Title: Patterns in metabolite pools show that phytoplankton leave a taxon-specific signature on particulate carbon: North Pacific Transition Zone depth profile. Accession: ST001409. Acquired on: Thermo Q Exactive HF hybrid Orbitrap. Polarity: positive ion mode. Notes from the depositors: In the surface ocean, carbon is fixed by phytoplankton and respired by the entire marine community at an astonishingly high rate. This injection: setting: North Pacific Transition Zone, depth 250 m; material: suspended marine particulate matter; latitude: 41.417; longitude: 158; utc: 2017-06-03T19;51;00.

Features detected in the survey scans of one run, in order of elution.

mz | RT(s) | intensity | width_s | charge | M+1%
121.966 | 799 | 3.0e4 | 32 | - | -
119.069 | 799 | 2.9e4 | 104 | - | -
113.060 | 799 | 2.7e4 | 54 | - | -
223.097 | 801 | 3.1e4 | 7 | - | -
172.153 | 801 | 2.8e4 | 13 | - | -
116.119 | 802 | 1.3e5 | 46 | - | -
170.092 | 802 | 2.6e4 | 8 | - | -
312.910 | 803 | 5.0e4 | 163 | - | -
315.999 | 803 | 3.2e4 | 13 | - | -
95.050 | 803 | 3.0e4 | 38 | - | -
205.109 | 803 | 2.8e4 | 44 | - | -
223.039 | 803 | 2.8e4 | 78 | - | -
153.066 | 803 | 2.6e4 | 52 | - | -
114.055 | 803 | 2.5e4 | 16 | - | -
127.025 | 803 | 5.5e4 | 9 | - | -
100.113 | 805 | 7.7e4 | 152 | - | -
277.053 | 805 | 6.3e4 | 7 | - | -
176.082 | 805 | 2.5e4 | 38 | - | -
180.102 | 806 | 2.5e4 | 45 | - | -
540.211 | 808 | 8.2e4 | 74 | - | -
326.925 | 809 | 2.5e4 | 12 | - | -
94.546 | 810 | 1.3e5 | 26 | - | -
313.044 | 810 | 2.5e4 | 8 | - | -
137.107 | 811 | 2.4e4 | 14 | - | -
93.045 | 812 | 2.6e4 | 15 | - | -
175.087 | 812 | 2.5e4 | 23 | - | -
82.066 | 814 | 3.1e4 | 164 | - | -
107.050 | 814 | 2.8e4 | 35 | - | -
128.093 | 814 | 2.6e4 | 13 | - | -
240.986 | 814 | 2.5e4 | 29 | - | -
120.091 | 814 | 3.3e4 | 41 | - | -
201.057 | 814 | 3.1e4 | 53 | - | -
496.918 | 814 | 2.9e4 | 33 | - | -
172.153 | 815 | 3.0e4 | 5 | - | -
181.052 | 815 | 2.8e4 | 15 | - | -
145.097 | 815 | 2.5e4 | 30 | - | -
115.123 | 816 | 4.4e4 | 42 | - | -
150.091 | 816 | 2.5e4 | 24 | - | -
143.067 | 819 | 1.1e5 | 119 | - | -
373.962 | 819 | 4.4e4 | 89 | - | -
115.059 | 819 | 3.8e4 | 97 | - | -
333.027 | 819 | 3.8e4 | 67 | - | -
649.883 | 819 | 2.6e4 | 10 | - | -
195.113 | 819 | 2.5e4 | 12 | - | -
150.066 | 820 | 3.2e4 | 29 | - | -
152.039 | 821 | 3.4e4 | 74 | - | -
284.988 | 822 | 4.0e4 | 80 | - | -
156.138 | 822 | 2.6e4 | 28 | - | -
182.129 | 823 | 2.9e4 | 34 | - | -
115.051 | 823 | 2.9e4 | 83 | - | -
167.062 | 823 | 2.9e4 | 40 | - | -
63.058 | 824 | 5.7e4 | 83 | - | -
147.076 | 824 | 2.9e4 | 102 | - | -
274.057 | 824 | 2.6e4 | 25 | - | -
143.055 | 824 | 2.5e4 | 11 | - | -
94.546 | 825 | 1.3e5 | 13 | - | -
222.149 | 825 | 3.1e4 | 35 | - | -
150.112 | 825 | 2.5e4 | 37 | - | -
118.035 | 825 | 2.7e4 | 5 | - | -
142.123 | 825 | 2.6e4 | 28 | - | -
151.112 | 825 | 2.5e4 | 13 | - | -
307.957 | 825 | 2.5e4 | 16 | - | -
165.009 | 826 | 9.1e4 | 118 | - | -
152.071 | 826 | 3.2e4 | 81 | - | -
141.102 | 827 | 2.6e4 | 11 | - | -
124.112 | 827 | 2.5e4 | 74 | - | -
161.096 | 828 | 2.8e4 | 67 | - | -
74.072 | 829 | 5.7e4 | 153 | - | -
544.939 | 829 | 3.6e4 | 31 | - | -
156.102 | 829 | 2.5e4 | 27 | - | -
201.039 | 830 | 1.3e5 | 182 | - | -
157.029 | 830 | 1.1e5 | 28 | - | -
165.064 | 830 | 1.1e5 | 183 | - | -
221.023 | 830 | 1.0e5 | 80 | - | -
163.033 | 830 | 9.2e4 | 170 | - | -
227.018 | 830 | 8.5e4 | 108 | - | -
238.988 | 830 | 7.8e4 | 80 | - | -
183.098 | 830 | 7.5e4 | 214 | - | -
226.021 | 830 | 7.4e4 | 81 | - | -
439.995 | 830 | 6.8e4 | 38 | - | -
542.941 | 830 | 6.3e4 | 76 | - | -
313.143 | 830 | 6.2e4 | 38 | - | -
438.998 | 830 | 5.5e4 | 81 | - | -
103.051 | 830 | 5.3e4 | 20 | - | -
223.021 | 830 | 5.0e4 | 63 | - | -
167.007 | 830 | 4.8e4 | 49 | - | -
498.951 | 830 | 4.5e4 | 83 | - | -
227.522 | 830 | 4.4e4 | 73 | - | -
123.007 | 830 | 4.0e4 | 110 | - | -
169.046 | 830 | 3.9e4 | 96 | - | -
233.980 | 830 | 3.8e4 | 68 | - | -
199.169 | 830 | 3.7e4 | 9 | - | -
141.001 | 830 | 3.5e4 | 65 | - | -
167.082 | 830 | 3.4e4 | 51 | - | -
394.007 | 830 | 3.4e4 | 81 | - | -
60.056 | 830 | 3.4e4 | 81 | - | -
181.052 | 830 | 3.3e4 | 48 | - | -
453.975 | 830 | 3.1e4 | 21 | - | -
454.961 | 830 | 3.1e4 | 68 | - | -
311.966 | 830 | 3.0e4 | 12 | - | -
